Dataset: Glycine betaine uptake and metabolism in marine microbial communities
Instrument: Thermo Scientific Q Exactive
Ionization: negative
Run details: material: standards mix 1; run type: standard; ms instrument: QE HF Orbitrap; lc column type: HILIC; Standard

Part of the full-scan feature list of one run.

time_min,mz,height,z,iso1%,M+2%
0.27,148.051,1.1e6,-,-,-
0.27,157.051,1.0e6,-,-,-
0.27,136.051,1.0e6,-,-,-
0.27,171.067,1.0e6,-,-,-
0.27,131.035,9.7e5,-,-,-
0.28,94.979,2.0e6,-,-,-
0.30,60.988,6.1e6,-,-,-
0.33,83.024,3.6e6,-,-,-
0.33,82.040,1.7e6,-,-,-
0.33,92.024,1.3e6,-,-,-
0.35,60.992,6.2e8,-,-,-
0.35,80.964,2.3e6,-,-,-
0.40,60.996,5.2e6,-,-,-
0.47,106.040,2.3e7,1,5,-
0.47,107.035,4.0e6,-,-,-
0.47,132.056,3.1e6,1,9,-
0.47,91.029,2.2e6,-,-,-
0.47,109.040,2.2e6,-,-,-
0.47,120.056,1.8e6,-,-,-
0.47,105.045,1.6e6,-,-,-
0.47,130.040,1.5e6,-,-,-
0.47,131.035,1.4e6,-,-,-
0.47,133.051,1.4e6,-,-,-
0.47,171.067,1.3e6,-,-,-
0.47,121.051,1.3e6,-,-,-
0.47,118.040,1.2e6,-,-,-
0.47,157.051,1.2e6,-,-,-
0.47,159.067,9.9e5,-,-,-
0.48,94.979,2.0e6,-,-,-
0.52,61.017,1.2e6,-,-,-
0.53,61.987,2.8e6,-,-,-
0.53,60.967,1.8e6,-,-,-
0.55,61.017,1.1e6,-,-,-
0.60,106.040,1.5e7,-,-,-
0.60,107.035,3.6e6,-,-,-
0.60,132.056,2.0e6,-,-,-
0.60,65.013,1.9e6,-,-,-
0.60,145.051,1.2e6,-,-,-
0.60,92.024,1.1e6,-,-,-
0.60,121.051,1.1e6,-,-,-
0.60,105.045,1.1e6,-,-,-
0.60,130.040,1.0e6,-,-,-
0.60,171.067,9.8e5,-,-,-
0.62,94.979,2.0e6,-,-,-
0.65,61.995,9.2e6,-,-,-
0.65,60.996,5.6e6,-,-,-
0.70,61.987,2.7e6,-,-,-
0.70,60.983,1.3e6,-,-,-
0.72,60.988,5.8e6,-,-,-
0.80,61.001,1.0e6,-,-,-
0.82,106.040,1.0e7,-,-,-
0.82,94.979,2.2e6,-,-,-
0.82,60.967,1.6e6,-,-,-
0.82,60.983,1.2e6,-,-,-
0.82,61.017,1.0e6,-,-,-
0.87,82.040,1.1e6,-,-,-
1.01,65.013,1.2e6,-,-,-
1.03,61.017,1.1e6,-,-,-
1.06,61.987,2.6e6,-,-,-
1.06,61.000,1.3e6,-,-,-
1.14,132.056,1.1e6,-,-,-
1.16,106.040,8.5e6,1,5,-
1.21,61.987,2.5e6,-,-,-
1.21,94.979,2.3e6,-,-,-
1.23,60.983,1.3e6,-,-,-
1.24,60.967,1.3e6,-,-,-
1.31,60.996,5.7e6,-,-,-
1.31,61.987,2.4e6,-,-,-
1.32,94.979,2.5e6,-,-,-
1.32,60.008,2.3e6,-,-,-
1.32,60.983,1.4e6,-,-,-
1.34,156.012,9.2e6,-,-,-
1.36,106.040,1.5e7,1,5,-
1.36,107.035,2.5e6,-,-,-
1.36,109.040,1.8e6,-,-,-
1.36,91.029,1.7e6,-,-,-
1.36,132.056,1.5e6,-,-,-
1.36,82.040,1.3e6,-,-,-
1.36,145.051,1.1e6,-,-,-
1.36,92.024,1.0e6,-,-,-
1.37,60.008,2.4e6,-,-,-
1.37,60.983,1.2e6,-,-,-
1.39,61.987,2.8e6,-,-,-
1.39,61.001,1.3e6,-,-,-
1.42,61.001,1.3e6,-,-,-
1.52,94.979,2.2e6,-,-,-
1.60,60.983,1.2e6,-,-,-
1.62,60.988,6.1e6,-,-,-
1.65,60.967,1.3e6,-,-,-
1.67,106.040,1.3e7,1,6,-
1.67,107.035,2.2e6,-,-,-
1.67,83.024,1.8e6,-,-,-
1.67,109.040,1.7e6,-,-,-
1.67,91.029,1.5e6,-,-,-
1.67,132.056,1.3e6,-,-,-
1.67,145.051,1.0e6,-,-,-
1.70,94.979,2.5e6,-,-,-
1.78,60.996,6.0e6,-,-,-
1.78,149.027,4.8e6,1,6,3
1.78,162.982,1.1e6,-,-,-
1.80,193.090,1.7e6,1,12,-
1.81,293.176,1.5e6,1,21,-
1.86,61.987,2.5e6,-,-,-
1.86,107.035,2.1e6,-,-,-
1.93,171.138,1.8e6,-,-,-
1.94,60.983,1.3e6,-,-,-
1.96,157.123,1.2e7,1,10,-
2.01,60.992,6.5e8,-,-,-
2.03,212.075,8.1e7,1,11,4
2.04,281.052,2.9e7,1,10,8
2.04,143.107,7.6e6,1,7,-
2.04,149.027,6.6e6,1,5,5
2.04,94.979,2.3e6,-,-,-
2.04,60.967,1.5e6,-,-,-
2.06,112.984,1.9e7,1,2,-
2.06,207.012,3.2e6,1,11,4
2.06,68.995,2.1e6,-,-,-
2.14,60.983,1.3e6,-,-,-
2.15,60.988,6.0e6,-,-,-
2.15,145.051,1.2e6,-,-,-
2.15,65.013,1.2e6,-,-,-
2.15,92.024,9.9e5,-,-,-
2.17,106.040,1.4e7,1,5,-
2.17,83.024,3.0e6,-,-,-
2.17,107.035,2.9e6,-,-,-
2.17,129.091,2.8e6,1,8,-
2.17,109.040,2.0e6,-,-,-
2.17,82.040,1.7e6,-,-,-
2.17,91.029,1.4e6,-,-,-
2.17,132.056,1.3e6,-,-,-
2.19,137.023,5.4e7,1,7,1
2.19,93.033,1.9e7,1,6,-
2.19,246.114,7.1e6,1,15,-
2.22,60.996,5.8e6,-,-,-
2.26,106.040,9.5e6,-,-,-
2.28,82.040,1.3e6,-,-,-
2.29,381.089,1.7e6,1,12,-
2.31,171.048,1.1e7,1,10,5
2.31,205.036,7.1e6,1,8,8
2.31,127.058,2.1e6,1,7,-
2.31,61.001,1.4e6,-,-,-
2.31,134.006,1.1e6,-,-,-
2.34,106.040,1.0e7,-,-,-
2.34,107.035,2.4e6,-,-,-
2.34,109.040,1.6e6,-,-,-
2.37,115.075,1.1e7,1,7,-
2.37,94.979,2.5e6,-,-,-
2.37,178.054,1.3e6,-,-,-
2.39,147.011,3.4e6,1,7,4
2.39,99.008,2.8e6,1,5,-
2.39,60.983,1.2e6,-,-,-
2.39,249.977,1.2e6,-,-,-
2.40,61.987,2.7e6,-,-,-
2.40,131.070,1.0e6,-,-,-
2.47,135.044,1.1e6,1,11,-
2.48,61.987,2.4e6,-,-,-
2.53,83.024,2.7e6,-,-,-
2.61,60.967,1.2e6,-,-,-
2.61,61.001,1.1e6,-,-,-
2.64,61.987,2.5e6,-,-,-
2.65,101.060,4.7e6,1,6,-
2.65,142.032,1.4e6,-,-,-
2.67,149.027,5.6e7,1,5,5
2.67,91.021,1.7e7,-,-,-
2.67,451.329,2.0e6,1,19,-
2.67,514.324,1.6e6,1,26,-
2.67,74.990,1.4e6,-,-,-
2.67,92.020,1.0e6,-,-,-
2.68,121.028,2.4e7,-,-,-
2.68,209.045,3.6e6,1,10,-
2.68,297.047,2.0e6,-,-,-
2.68,357.062,1.2e6,-,-,-
2.68,213.012,1.0e6,-,-,-
2.68,178.026,9.7e5,-,-,-
2.70,144.066,2.2e7,1,6,-
2.70,119.016,1.1e7,-,-,-
2.70,225.161,1.1e7,1,12,-
2.71,106.040,3.9e6,-,-,-
2.71,61.987,2.5e6,-,-,-
2.71,60.983,1.3e6,-,-,-
2.74,60.967,1.2e6,-,-,-
2.79,116.927,2.8e6,-,-,-
2.81,166.054,1.2e6,-,-,-
2.84,61.000,1.3e6,-,-,-
2.87,60.988,5.9e6,-,-,-
2.90,337.906,1.1e6,-,-,-
2.91,75.008,1.5e6,-,-,-
3.06,60.983,1.4e6,-,-,-
3.06,125.034,1.3e6,-,-,-
3.10,61.017,1.6e6,-,-,-
3.10,134.046,1.4e6,-,-,-
3.13,60.967,1.3e6,-,-,-
3.16,60.967,1.8e6,-,-,-
3.20,60.996,5.7e6,-,-,-
3.20,61.000,1.3e6,-,-,-
3.21,106.040,4.0e6,-,-,-
3.21,83.024,1.5e6,-,-,-
3.21,60.983,1.3e6,-,-,-
3.23,94.979,2.6e6,-,-,-
3.24,116.927,2.4e6,-,-,-
